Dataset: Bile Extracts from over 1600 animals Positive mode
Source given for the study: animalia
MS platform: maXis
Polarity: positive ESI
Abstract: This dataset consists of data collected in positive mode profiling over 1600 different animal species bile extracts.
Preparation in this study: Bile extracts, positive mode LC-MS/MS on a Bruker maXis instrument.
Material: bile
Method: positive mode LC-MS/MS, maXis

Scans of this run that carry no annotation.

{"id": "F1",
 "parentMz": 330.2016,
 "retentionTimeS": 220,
 "moz": [109.1040, 133.1051, 141.0560, 145.0993, 149.0269, 151.0758, 163.0822, 164.0817, 176.0834, 177.0929, 178.0955, 181.0909, 192.0660, 194.0908, 205.0783, 209.1113, 222.1228, 223.1233, 225.0882, 242.0733, 245.1138, 254.1454, 282.1436, 284.1544, 298.1738, 328.1747, 328.2080, 330.2007],
 "abundance": [21, 18, 20, 19, 22, 22, 18, 24, 70, 21, 46, 19, 19, 21, 20, 22, 100, 21, 59, 18, 17, 37, 17, 18, 76, 17, 28, 25]}

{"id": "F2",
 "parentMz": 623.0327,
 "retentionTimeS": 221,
 "moz": [184.0748, 204.9769, 267.9415, 287.9554, 289.9425, 291.9407, 329.9586, 331.9549, 343.1396, 351.9603, 353.9559, 354.9417, 373.9630, 393.9669, 413.9805, 415.9809, 416.9554, 455.9848, 457.9855, 475.9929, 477.9875, 478.9876, 540.0049, 541.0065, 558.0145, 623.0339],
 "abundance": [9, 5, 4, 5, 8, 5, 5, 17, 4, 11, 6, 5, 4, 22, 13, 10, 5, 16, 5, 22, 41, 7, 100, 11, 26, 98]}

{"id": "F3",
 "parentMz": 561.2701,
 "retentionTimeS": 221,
 "moz": [141.0945, 265.1598, 267.1766, 277.1964, 285.1858, 295.2044, 313.2132, 331.2242, 373.2533, 389.2511, 391.2611, 392.2675, 409.2712, 410.2778, 415.2825, 427.2818, 428.2904, 445.2935, 446.2946, 447.3054, 463.3018, 464.3063, 465.3109, 481.3130, 482.3164],
 "abundance": [13, 4, 8, 4, 5, 11, 8, 7, 5, 6, 9, 5, 14, 6, 10, 20, 5, 42, 10, 5, 100, 35, 9, 21, 9]}

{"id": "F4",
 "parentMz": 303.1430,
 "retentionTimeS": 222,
 "moz": [95.0829, 111.0131, 125.0573, 129.0195, 133.0661, 135.0816, 137.0577, 138.0597, 139.0058, 147.0334, 147.0776, 151.0802, 155.0865, 157.0132, 161.1006, 165.0924, 168.0731, 171.0737, 174.1084, 179.0705, 183.0680, 184.0806, 185.0935, 195.0709, 197.0930, 210.0832, 213.0720, 255.1129],
 "abundance": [9, 19, 11, 65, 11, 10, 10, 9, 100, 9, 9, 12, 12, 37, 9, 14, 13, 9, 10, 11, 12, 11, 14, 10, 9, 10, 13, 11]}

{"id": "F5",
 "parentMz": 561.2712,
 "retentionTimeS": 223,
 "moz": [141.0925, 145.1047, 184.0793, 197.1322, 267.1738, 277.1933, 285.1892, 293.1889, 295.1859, 313.2061, 331.2180, 373.2476, 381.2496, 389.2556, 391.2617, 409.2723, 411.2915, 415.2749, 427.2811, 428.2912, 429.2956, 445.2933, 446.3026, 463.3027, 464.3091, 465.3009, 481.3129, 482.3250],
 "abundance": [20, 7, 7, 5, 8, 5, 7, 6, 6, 6, 8, 7, 6, 7, 13, 20, 6, 7, 21, 7, 7, 34, 13, 100, 31, 10, 18, 7]}

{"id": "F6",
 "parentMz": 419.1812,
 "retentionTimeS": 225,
 "moz": [119.0879, 126.0203, 137.0628, 153.0714, 159.0845, 165.0979, 182.1176, 191.0689, 197.1294, 199.0859, 199.1130, 211.1146, 225.1208, 227.0704, 239.0806, 240.1012, 241.0650, 241.1152, 245.1571, 281.0908, 283.0880, 299.1031, 300.1040, 301.1184, 327.1487, 328.1308, 387.1475, 389.1689],
 "abundance": [18, 17, 39, 24, 25, 25, 20, 22, 20, 18, 27, 35, 26, 24, 25, 24, 21, 22, 35, 100, 20, 90, 28, 52, 20, 22, 43, 26]}

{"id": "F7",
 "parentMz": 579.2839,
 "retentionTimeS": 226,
 "moz": [111.0835, 126.0246, 145.1042, 147.1208, 153.0893, 159.1193, 169.0839, 184.0740, 185.1388, 187.1502, 211.1496, 265.1558, 283.1706, 285.1844, 311.2001, 373.2528, 379.2626, 391.2611, 392.2692, 397.2760, 402.2820, 409.2723, 410.2760, 427.2844, 428.2811, 445.2925, 446.2990, 463.3053],
 "abundance": [25, 32, 17, 18, 17, 17, 23, 30, 18, 16, 22, 18, 60, 19, 18, 17, 19, 56, 16, 30, 47, 75, 26, 96, 32, 100, 28, 40]}

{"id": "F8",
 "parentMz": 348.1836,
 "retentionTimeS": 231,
 "moz": [95.0901, 99.0485, 105.0735, 107.0895, 109.1044, 119.0877, 121.1057, 123.1222, 126.0241, 133.1035, 135.1186, 145.1023, 147.1197, 151.1123, 161.1342, 163.1511, 164.0710, 165.1697, 175.1133, 177.1663, 178.1676, 179.1099, 187.1511, 189.1654, 205.1606, 215.1104, 238.1179, 346.2228],
 "abundance": [22, 9, 18, 34, 18, 20, 23, 15, 100, 28, 14, 23, 51, 15, 14, 20, 11, 10, 12, 17, 13, 16, 19, 24, 10, 10, 10, 10]}

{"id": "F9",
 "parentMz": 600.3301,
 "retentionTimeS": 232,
 "moz": [126.0237, 138.0246, 200.1568, 208.0584, 209.1371, 211.1489, 213.1642, 227.1424, 227.1760, 319.2391, 335.2372, 336.2437, 337.2516, 338.2543, 355.2613, 356.2585, 373.2739, 460.2513, 462.2656, 463.2684, 464.2728, 474.2642, 478.2549, 480.2675, 481.2907, 492.2683, 498.2628, 517.2717],
 "abundance": [9, 11, 5, 9, 7, 6, 9, 10, 8, 17, 14, 5, 80, 18, 61, 8, 15, 12, 100, 30, 10, 9, 12, 16, 7, 6, 7, 5]}

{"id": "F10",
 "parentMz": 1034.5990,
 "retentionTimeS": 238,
 "moz": [337.2511, 338.2545, 462.2657, 463.2697, 464.2674, 480.2766, 481.2802, 482.2780, 498.2869, 499.2899, 516.2980],
 "abundance": [15, 4, 100, 32, 10, 46, 15, 5, 25, 8, 8]}

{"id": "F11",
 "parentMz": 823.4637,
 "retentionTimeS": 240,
 "moz": [397.3092, 415.3189, 416.3225, 417.3275, 433.3298, 434.3335, 435.3378, 451.3402, 452.3440, 469.3509, 470.3546, 495.2764, 513.2875, 514.2909, 531.2974, 549.3077],
 "abundance": [10, 93, 28, 5, 100, 31, 5, 16, 5, 13, 5, 12, 21, 7, 10, 10]}

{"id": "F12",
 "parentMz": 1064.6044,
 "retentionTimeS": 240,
 "moz": [337.2529, 415.3197, 433.3282, 462.2662, 463.2697, 464.2670, 480.2762, 481.2805, 482.2813, 498.2863, 499.2938, 500.2893, 516.2979, 517.2965, 984.6508, 985.6503],
 "abundance": [11, 6, 6, 100, 29, 9, 57, 18, 5, 47, 15, 5, 24, 6, 8, 5]}

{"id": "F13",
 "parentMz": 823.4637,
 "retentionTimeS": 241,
 "moz": [397.3093, 415.3195, 416.3226, 417.3269, 433.3299, 434.3330, 435.3372, 451.3411, 452.3450, 469.3515, 470.3529, 495.2773, 513.2877, 514.2919, 531.2989, 549.3092],
 "abundance": [11, 95, 29, 5, 100, 31, 6, 17, 5, 14, 4, 12, 21, 7, 9, 10]}

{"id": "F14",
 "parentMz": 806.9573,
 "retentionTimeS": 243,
 "moz": [159.1040, 337.2523, 397.3102, 415.3192, 416.3250, 417.3229, 433.3304, 434.3361, 435.3370, 451.3395, 462.2661, 463.2685, 464.2704, 469.3516, 480.2768, 481.2784, 495.2769, 498.2859, 499.2913, 513.2878, 514.2878, 516.2977, 531.2986, 549.3081],
 "abundance": [4, 10, 11, 100, 33, 5, 94, 30, 6, 15, 72, 22, 6, 11, 33, 8, 9, 24, 7, 15, 5, 12, 6, 5]}

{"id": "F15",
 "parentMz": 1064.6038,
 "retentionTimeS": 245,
 "moz": [337.2539, 415.3188, 433.3296, 462.2660, 463.2709, 464.2650, 480.2774, 481.2789, 482.2782, 498.2874, 499.2906, 500.2928, 516.2973, 517.2983, 984.6453, 985.6523],
 "abundance": [13, 7, 7, 100, 31, 7, 62, 16, 5, 48, 14, 5, 27, 7, 6, 5]}

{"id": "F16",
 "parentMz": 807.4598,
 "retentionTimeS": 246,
 "moz": [337.2534, 338.2568, 397.3084, 415.3191, 416.3216, 417.3231, 433.3300, 434.3337, 435.3385, 451.3418, 452.3401, 462.2663, 463.2726, 464.2680, 469.3489, 470.3509, 480.2780, 481.2786, 482.2748, 495.2753, 498.2880, 499.2906, 513.2838, 514.2932, 516.3019, 517.3027, 531.2994, 549.3084],
 "abundance": [17, 5, 14, 100, 30, 6, 96, 31, 5, 17, 5, 92, 30, 10, 13, 4, 49, 17, 4, 8, 37, 11, 16, 6, 16, 6, 6, 5]}

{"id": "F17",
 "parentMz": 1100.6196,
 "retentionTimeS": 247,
 "moz": [397.3096, 415.3190, 416.3222, 417.3258, 433.3294, 434.3327, 435.3358, 451.3405, 452.3439, 469.3500, 470.3538, 495.2759, 513.2863, 514.2897, 531.2977, 549.3082, 919.6883, 937.6988, 938.7010, 939.7061, 1017.6561, 1018.6608, 1019.6603],
 "abundance": [11, 90, 29, 5, 100, 34, 6, 30, 10, 29, 10, 10, 19, 6, 8, 9, 6, 24, 16, 6, 15, 10, 5]}

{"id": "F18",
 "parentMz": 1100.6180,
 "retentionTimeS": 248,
 "moz": [397.3095, 415.3190, 416.3225, 417.3264, 433.3295, 434.3331, 435.3367, 451.3400, 452.3439, 469.3506, 470.3542, 495.2768, 513.2859, 514.2904, 531.2969, 549.3080, 919.6892, 920.6939, 937.6984, 938.7014, 939.7068, 1017.6573, 1018.6606, 1019.6620],
 "abundance": [10, 86, 27, 5, 100, 33, 5, 28, 10, 30, 10, 10, 20, 7, 9, 9, 7, 4, 24, 16, 6, 16, 10, 4]}

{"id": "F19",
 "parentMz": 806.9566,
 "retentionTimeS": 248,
 "moz": [159.1040, 337.2521, 379.2933, 397.3096, 415.3201, 416.3238, 417.3282, 433.3289, 434.3336, 435.3376, 451.3377, 452.3430, 462.2669, 463.2689, 464.2657, 469.3521, 480.2769, 481.2840, 482.2812, 495.2803, 496.2787, 498.2887, 499.2944, 513.2824, 514.2864, 516.2975, 549.3137],
 "abundance": [6, 14, 5, 10, 93, 25, 5, 96, 30, 5, 14, 5, 100, 26, 9, 18, 44, 11, 6, 10, 4, 32, 12, 14, 4, 13, 5]}

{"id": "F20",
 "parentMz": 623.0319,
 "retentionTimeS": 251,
 "moz": [269.9369, 287.9498, 289.9434, 290.9265, 329.9566, 331.9517, 333.9489, 351.9572, 353.9559, 393.9709, 395.9682, 413.9726, 415.9750, 455.9860, 457.9875, 475.9924, 477.9910, 478.9829, 540.0057, 540.4003, 541.0077, 541.4030, 558.0165, 623.0323],
 "abundance": [4, 4, 8, 4, 4, 9, 4, 10, 5, 22, 5, 12, 14, 18, 5, 24, 40, 6, 100, 7, 11, 4, 32, 97]}

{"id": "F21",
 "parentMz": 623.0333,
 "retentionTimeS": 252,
 "moz": [287.9494, 289.9414, 290.9266, 291.9416, 329.9611, 331.9522, 333.9503, 351.9619, 353.9563, 371.9666, 373.9598, 393.9709, 395.9684, 413.9774, 415.3224, 415.9708, 455.9848, 457.9819, 475.9914, 477.9873, 478.9801, 539.8906, 540.0054, 541.0095, 558.0159, 559.0154, 623.0333],
 "abundance": [6, 6, 5, 4, 5, 14, 5, 9, 4, 4, 6, 22, 4, 14, 4, 15, 17, 7, 27, 40, 5, 5, 100, 11, 31, 5, 96]}

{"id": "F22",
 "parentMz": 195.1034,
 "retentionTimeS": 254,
 "moz": [109.0674, 110.0717, 125.0640, 137.0624, 138.0647],
 "abundance": [37, 4, 6, 100, 11]}

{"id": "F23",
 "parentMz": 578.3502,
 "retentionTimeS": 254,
 "moz": [95.0899, 113.0293, 113.0631, 131.0399, 141.0202, 144.1053, 155.0354, 159.0281, 169.0495, 173.0468, 187.0638, 205.1983, 223.2062, 297.2054, 325.2355, 400.3009, 402.2329, 402.3196, 403.3220, 404.3271, 415.3158, 576.3196, 578.3510],
 "abundance": [5, 6, 14, 4, 6, 6, 6, 8, 10, 6, 7, 7, 6, 6, 22, 7, 4, 100, 26, 8, 8, 11, 44]}

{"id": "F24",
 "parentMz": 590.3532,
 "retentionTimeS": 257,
 "moz": [109.1049, 113.0302, 123.1204, 141.0211, 144.1039, 193.1965, 235.1998, 253.2147, 337.2386, 414.3190, 415.3201, 416.3020, 416.3364, 587.2535, 588.2630, 590.3532],
 "abundance": [4, 5, 4, 9, 5, 13, 5, 5, 15, 100, 21, 4, 5, 17, 16, 40]}

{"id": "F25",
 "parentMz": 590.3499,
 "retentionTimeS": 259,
 "moz": [95.0911, 99.0472, 109.1087, 113.0263, 141.0179, 144.1036, 155.0349, 159.0278, 165.1689, 169.0534, 184.0781, 187.0610, 189.1664, 193.1972, 337.2370, 339.2493, 355.2560, 414.3217, 415.3214, 416.3357, 417.3434, 569.2449, 570.2510, 571.2426, 587.2518, 588.2001, 588.2600, 590.3508],
 "abundance": [12, 17, 9, 15, 20, 18, 18, 20, 22, 31, 17, 29, 9, 11, 21, 11, 9, 69, 19, 76, 15, 12, 13, 11, 96, 15, 78, 100]}

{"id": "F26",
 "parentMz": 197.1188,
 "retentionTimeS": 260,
 "moz": [97.0221, 97.0693, 99.0506, 105.0723, 107.0529, 108.0880, 109.0668, 110.0726, 111.0463, 117.0747, 124.0623, 125.0611, 127.0365, 129.0712, 131.0789, 135.0820, 136.0498, 137.0619, 138.0674, 143.0486, 146.0742, 151.1123, 153.0719, 155.0935, 157.0959, 165.0736, 170.0959, 177.0960],
 "abundance": [6, 17, 14, 18, 12, 8, 28, 8, 9, 7, 6, 100, 14, 8, 5, 8, 7, 72, 9, 5, 5, 6, 6, 6, 7, 7, 7, 6]}

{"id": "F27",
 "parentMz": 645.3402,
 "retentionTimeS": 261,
 "moz": [104.1114, 184.0783, 251.1768, 253.1549, 253.1942, 269.1844, 335.2278, 395.2906, 397.3056, 407.2851, 413.3041, 414.3012, 415.3186, 416.3254, 425.2878, 427.3199, 431.3166, 432.3124, 433.2936, 433.3335, 443.3163, 445.3448, 452.3162, 461.3205, 470.3253, 473.3272, 511.3566, 643.3029],
 "abundance": [14, 27, 24, 14, 22, 15, 15, 27, 49, 15, 29, 20, 100, 25, 18, 34, 36, 19, 15, 20, 32, 17, 14, 19, 18, 14, 16, 18]}

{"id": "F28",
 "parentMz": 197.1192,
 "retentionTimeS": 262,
 "moz": [97.0684, 98.0740, 99.0470, 103.0592, 105.0728, 107.0529, 107.0893, 109.0516, 109.0697, 111.0546, 119.0894, 125.0627, 126.0640, 127.0419, 128.0638, 133.1056, 137.0621, 137.1026, 138.0656, 143.0876, 145.0574, 151.1171, 161.0988, 167.0784, 170.1003, 171.1054],
 "abundance": [22, 4, 14, 5, 10, 10, 6, 5, 21, 4, 8, 100, 9, 30, 8, 11, 75, 5, 7, 5, 6, 5, 10, 5, 5, 5]}

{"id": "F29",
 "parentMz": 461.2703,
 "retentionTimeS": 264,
 "moz": [285.1861, 287.1971, 389.2507, 390.2517, 461.2715],
 "abundance": [4, 6, 100, 20, 72]}

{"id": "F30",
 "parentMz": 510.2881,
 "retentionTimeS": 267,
 "moz": [119.0869, 133.1031, 138.0243, 145.1017, 147.1205, 159.1193, 184.0769, 185.1351, 199.1499, 201.1655, 209.1350, 211.1501, 213.1641, 215.1801, 227.1448, 227.1810, 241.1588, 241.1926, 245.1535, 255.1769, 295.2050, 309.2582, 319.2421, 337.2512, 338.2537, 355.2620, 356.2656, 415.3215],
 "abundance": [5, 8, 16, 7, 6, 8, 7, 6, 9, 6, 6, 9, 14, 7, 10, 9, 5, 5, 8, 6, 11, 12, 12, 33, 7, 100, 22, 6]}

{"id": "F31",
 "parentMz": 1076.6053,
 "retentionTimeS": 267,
 "moz": [337.2530, 355.2630, 356.2684, 373.2730, 374.2752, 397.3095, 415.3195, 416.3229, 433.3310, 434.3378, 451.3421, 462.2692, 469.3548, 474.2611, 475.2718, 476.2747, 480.2751, 492.2783, 493.2781, 494.2926, 495.2889, 496.2919, 510.2888, 511.2986, 512.2998, 513.2927, 528.2971, 530.3090],
 "abundance": [23, 54, 13, 75, 14, 15, 95, 25, 100, 32, 19, 28, 16, 38, 12, 10, 13, 35, 13, 54, 19, 9, 66, 18, 18, 23, 15, 13]}

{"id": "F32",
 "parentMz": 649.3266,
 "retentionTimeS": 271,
 "moz": [98.0660, 141.0978, 184.0775, 213.1657, 215.1802, 241.1041, 241.1944, 253.1933, 254.1946, 255.2098, 281.2278, 361.2899, 362.2975, 379.2910, 380.2994, 397.3091, 398.3168, 415.3177, 416.3175, 427.3210, 431.3084, 433.3243, 497.3289, 498.3251, 515.3373, 516.3404, 533.3486, 646.3630],
 "abundance": [15, 11, 53, 16, 20, 11, 12, 60, 14, 15, 33, 38, 14, 45, 21, 77, 24, 47, 15, 13, 11, 13, 41, 11, 100, 25, 18, 12]}

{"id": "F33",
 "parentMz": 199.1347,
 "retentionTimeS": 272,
 "moz": [97.0674, 99.0466, 105.0730, 107.0566, 107.0902, 109.0692, 111.0464, 111.0756, 117.0741, 121.0665, 125.0632, 126.0650, 127.0424, 128.0458, 128.0645, 130.0783, 131.0903, 133.1003, 135.0830, 135.1154, 137.0619, 138.0665, 143.0877, 145.1019, 161.0978, 163.1184, 170.0980, 171.1046],
 "abundance": [19, 17, 16, 6, 13, 16, 40, 5, 7, 6, 100, 12, 22, 4, 11, 7, 8, 9, 22, 7, 69, 10, 14, 14, 4, 4, 20, 8]}

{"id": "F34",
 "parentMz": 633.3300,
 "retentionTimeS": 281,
 "moz": [141.0953, 159.1192, 213.1652, 215.1818, 227.1802, 243.1222, 253.1958, 254.1976, 255.2121, 271.2078, 281.2265, 361.2891, 379.2966, 380.3033, 382.3223, 397.3084, 398.3129, 399.3199, 415.3207, 416.3240, 456.3703, 481.3291, 482.3350, 499.3402, 500.3426, 501.3466, 517.3506, 518.3542],
 "abundance": [6, 5, 8, 6, 6, 5, 28, 5, 11, 7, 15, 9, 21, 7, 6, 73, 20, 5, 28, 8, 8, 21, 8, 100, 34, 7, 39, 16]}

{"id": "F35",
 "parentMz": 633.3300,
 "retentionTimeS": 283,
 "moz": [141.0951, 159.1174, 213.1640, 215.1797, 227.1795, 253.1958, 254.1983, 255.2117, 269.1913, 271.2090, 281.2281, 283.2387, 295.2371, 361.2843, 379.2954, 397.3085, 398.3091, 415.3192, 416.3211, 456.3680, 457.3719, 481.3311, 482.3262, 499.3396, 500.3448, 501.3418, 517.3524, 518.3492],
 "abundance": [7, 6, 9, 6, 6, 30, 6, 15, 6, 7, 14, 5, 7, 8, 23, 73, 16, 25, 8, 14, 5, 23, 7, 100, 37, 6, 42, 11]}

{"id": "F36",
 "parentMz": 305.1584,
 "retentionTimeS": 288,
 "moz": [111.0121, 129.0221, 130.0236, 139.0049, 157.0173, 185.0835, 248.1357, 274.2131],
 "abundance": [14, 100, 7, 43, 19, 10, 5, 5]}

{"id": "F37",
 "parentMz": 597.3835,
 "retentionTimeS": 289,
 "moz": [104.1124, 126.0246, 141.0219, 163.1547, 177.1668, 184.0744, 225.1694, 227.1805, 233.1156, 235.1277, 253.1940, 255.2235, 281.2259, 293.1377, 327.1437, 335.2418, 355.2627, 367.2581, 371.2454, 375.1599, 386.2724, 397.3148, 404.2869, 415.3228, 416.3253, 419.2354, 420.3216, 427.3100],
 "abundance": [23, 100, 22, 18, 14, 67, 15, 16, 15, 15, 14, 17, 19, 32, 32, 25, 31, 19, 17, 20, 19, 24, 30, 29, 21, 15, 20, 17]}

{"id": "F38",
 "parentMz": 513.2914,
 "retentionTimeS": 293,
 "moz": [104.1116, 119.0896, 126.0256, 138.0248, 147.1203, 159.1176, 161.1335, 171.1214, 175.1516, 184.0732, 187.1484, 199.1503, 201.1659, 209.1341, 211.1466, 213.1631, 227.1462, 227.1828, 253.1949, 319.2439, 321.2501, 337.2496, 339.2683, 340.2708, 397.3097, 413.3031, 415.3203, 462.2660],
 "abundance": [27, 31, 39, 81, 36, 36, 28, 28, 28, 80, 29, 42, 25, 33, 25, 48, 33, 46, 44, 38, 46, 90, 100, 30, 38, 34, 45, 84]}

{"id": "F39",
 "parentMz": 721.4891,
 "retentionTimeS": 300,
 "moz": [104.1110, 107.0939, 135.0867, 137.0628, 176.1083, 184.0753, 213.1654, 215.1802, 247.1668, 249.1834, 257.1932, 265.1854, 275.1801, 277.1798, 278.1825, 279.2332, 280.2325, 295.1911, 296.1941, 311.2167, 312.2178, 337.2528, 355.2630, 356.2669, 357.2718, 373.2710, 374.2658, 415.3090],
 "abundance": [12, 7, 7, 7, 7, 30, 10, 12, 8, 16, 8, 8, 15, 100, 17, 20, 7, 29, 11, 19, 7, 10, 100, 20, 6, 26, 8, 10]}

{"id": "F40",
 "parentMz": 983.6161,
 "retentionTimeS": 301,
 "moz": [253.1984, 355.2603, 373.2732, 397.3099, 398.3068, 415.3194, 416.3286, 423.3220, 433.3277, 441.3349, 442.3378, 443.3438, 459.3464, 460.3484, 461.3545, 462.2646, 463.2722, 477.3551, 480.2786, 498.2884, 521.2918, 522.2956, 539.3038, 540.3044, 541.3010, 575.3276],
 "abundance": [5, 11, 8, 16, 5, 18, 6, 5, 5, 100, 31, 5, 90, 27, 5, 10, 4, 6, 4, 4, 35, 14, 38, 13, 4, 5]}

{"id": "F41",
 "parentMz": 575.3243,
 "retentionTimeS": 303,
 "moz": [119.0849, 145.1063, 149.1317, 159.1207, 175.1431, 184.0744, 199.1474, 209.1340, 211.1439, 213.1650, 225.1649, 227.1790, 251.1795, 253.1966, 255.2108, 281.2278, 355.2560, 379.2997, 381.3094, 397.3112, 398.3134, 399.3057, 401.2520, 415.3169, 441.3377, 442.3372, 459.3415, 505.3312],
 "abundance": [13, 16, 13, 16, 13, 21, 13, 15, 12, 38, 15, 13, 18, 34, 25, 22, 14, 20, 28, 71, 36, 13, 16, 26, 100, 34, 28, 53]}

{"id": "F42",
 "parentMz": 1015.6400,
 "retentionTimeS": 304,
 "moz": [253.1955, 355.2628, 356.2708, 371.2595, 373.2726, 374.2802, 397.3126, 413.3041, 415.3186, 416.3243, 417.3236, 427.3192, 428.3173, 431.3119, 432.3226, 433.3285, 434.3340, 445.3302, 446.3339, 451.3373, 463.3413, 495.2726, 507.2773, 513.2872, 525.2923, 531.2950, 543.2956, 889.6483],
 "abundance": [6, 22, 5, 5, 21, 6, 11, 10, 100, 26, 9, 45, 12, 20, 7, 65, 22, 57, 16, 9, 14, 9, 11, 13, 10, 6, 5, 4]}

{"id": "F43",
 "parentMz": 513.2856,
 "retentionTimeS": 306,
 "moz": [105.0749, 107.0866, 131.0880, 145.1044, 147.1206, 149.1367, 157.1043, 159.1165, 161.1342, 184.0751, 185.1351, 187.1511, 197.1334, 199.1489, 201.1643, 211.1516, 213.1649, 225.1640, 251.1809, 252.1826, 253.1987, 279.2118, 337.2502, 379.3023, 380.3017, 397.3095, 398.3150, 415.3185],
 "abundance": [43, 26, 40, 34, 24, 22, 53, 36, 29, 57, 24, 24, 25, 31, 30, 24, 35, 28, 55, 22, 39, 44, 23, 75, 23, 100, 32, 58]}

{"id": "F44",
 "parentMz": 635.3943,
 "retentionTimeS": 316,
 "moz": [104.1134, 126.0238, 149.1339, 175.0902, 183.1154, 184.0759, 185.0763, 207.1462, 227.1842, 269.0790, 289.0906, 349.1871, 351.2059, 355.2552, 397.3151, 415.3109, 427.3132, 444.3226, 457.3151, 457.3338, 459.3053, 459.3480, 460.3147, 505.3280, 563.3727, 564.3773, 633.3824, 635.3959],
 "abundance": [3, 6, 2, 2, 2, 27, 2, 2, 2, 2, 2, 2, 2, 3, 2, 2, 2, 2, 3, 3, 4, 7, 4, 2, 36, 11, 2, 100]}

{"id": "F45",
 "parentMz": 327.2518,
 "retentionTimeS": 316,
 "moz": [95.0891, 105.0734, 107.0892, 109.1029, 121.0671, 121.0962, 123.0846, 129.0631, 133.1012, 135.0790, 135.1206, 145.1045, 147.1180, 157.0910, 161.0846, 167.0933, 183.1225, 189.0922, 211.1098, 217.1970, 233.0374, 235.1995, 265.1778, 280.2761, 308.2273, 308.2936, 310.3069, 325.2678],
 "abundance": [86, 44, 56, 51, 31, 33, 36, 32, 35, 27, 43, 45, 41, 31, 26, 34, 35, 26, 28, 28, 31, 27, 27, 35, 31, 100, 28, 32]}

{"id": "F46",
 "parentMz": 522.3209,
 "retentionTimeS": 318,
 "moz": [104.1103, 125.0035, 184.0750, 185.0797, 506.3563],
 "abundance": [60, 9, 100, 7, 7]}

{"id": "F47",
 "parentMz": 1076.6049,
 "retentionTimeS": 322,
 "moz": [159.1056, 337.2545, 355.2617, 356.2662, 373.2714, 374.2767, 397.3085, 415.3174, 416.3205, 433.3312, 434.3345, 451.3409, 452.3429, 462.2673, 463.2683, 469.3498, 474.2672, 475.2730, 480.2749, 481.2723, 492.2813, 495.2747, 498.2899, 510.2883, 511.2944, 513.2872, 516.3010, 528.2977],
 "abundance": [8, 17, 50, 13, 58, 17, 12, 100, 31, 92, 30, 22, 8, 43, 18, 20, 26, 9, 27, 12, 27, 12, 24, 49, 15, 17, 14, 13]}

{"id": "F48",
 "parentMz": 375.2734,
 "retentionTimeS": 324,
 "moz": [95.0906, 103.0432, 105.0738, 107.0846, 109.1027, 119.0888, 125.0989, 131.0909, 135.1226, 145.1046, 149.0989, 157.1069, 161.1364, 184.0779, 185.1333, 187.1184, 213.1638, 215.1286, 227.1364, 227.1758, 233.1871, 239.1837, 245.1596, 251.1994, 254.1996, 273.1902, 355.2606, 356.2711],
 "abundance": [39, 22, 20, 24, 41, 26, 22, 28, 22, 36, 21, 19, 18, 25, 22, 18, 40, 70, 21, 24, 28, 30, 18, 21, 27, 21, 100, 21]}

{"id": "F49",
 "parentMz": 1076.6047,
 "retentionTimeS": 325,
 "moz": [159.1061, 184.0766, 337.2499, 355.2589, 356.2664, 373.2726, 374.2740, 397.3100, 415.3206, 416.3230, 433.3304, 434.3289, 451.3434, 462.2671, 463.2629, 468.2995, 469.3513, 474.2664, 475.2626, 480.2729, 492.2761, 498.2856, 510.2864, 511.2904, 513.2912, 514.2865, 516.2969, 528.2986],
 "abundance": [7, 8, 13, 38, 8, 58, 10, 14, 100, 32, 85, 29, 16, 38, 8, 12, 14, 30, 8, 24, 24, 16, 48, 14, 11, 7, 9, 18]}

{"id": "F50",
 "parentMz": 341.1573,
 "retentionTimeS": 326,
 "moz": [95.0515, 95.0875, 105.0767, 107.0840, 123.0833, 131.0920, 133.1035, 145.1043, 147.1194, 149.1011, 161.1012, 163.0845, 163.1097, 171.1203, 175.0769, 185.1350, 187.1389, 201.1700, 209.0885, 219.2082, 249.1524, 252.2733, 275.2010, 308.2917, 322.3079, 326.2997, 339.2145, 341.1577],
 "abundance": [15, 42, 24, 21, 23, 18, 23, 26, 30, 21, 16, 19, 22, 21, 23, 17, 21, 15, 17, 18, 18, 18, 21, 21, 39, 23, 18, 100]}

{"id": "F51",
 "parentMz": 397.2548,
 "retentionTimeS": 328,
 "moz": [95.0892, 105.0757, 109.1051, 119.0884, 135.1198, 137.0587, 143.0751, 145.1029, 147.1210, 159.0826, 159.1152, 161.1282, 171.1184, 173.1354, 175.1536, 179.0954, 184.0730, 185.1340, 187.1499, 199.1362, 202.1264, 209.1284, 215.1813, 337.2367, 365.2461, 395.1815, 395.2326, 397.2530],
 "abundance": [31, 19, 28, 14, 16, 16, 17, 18, 19, 14, 15, 15, 16, 17, 15, 15, 31, 13, 15, 15, 15, 15, 14, 25, 14, 14, 25, 100]}
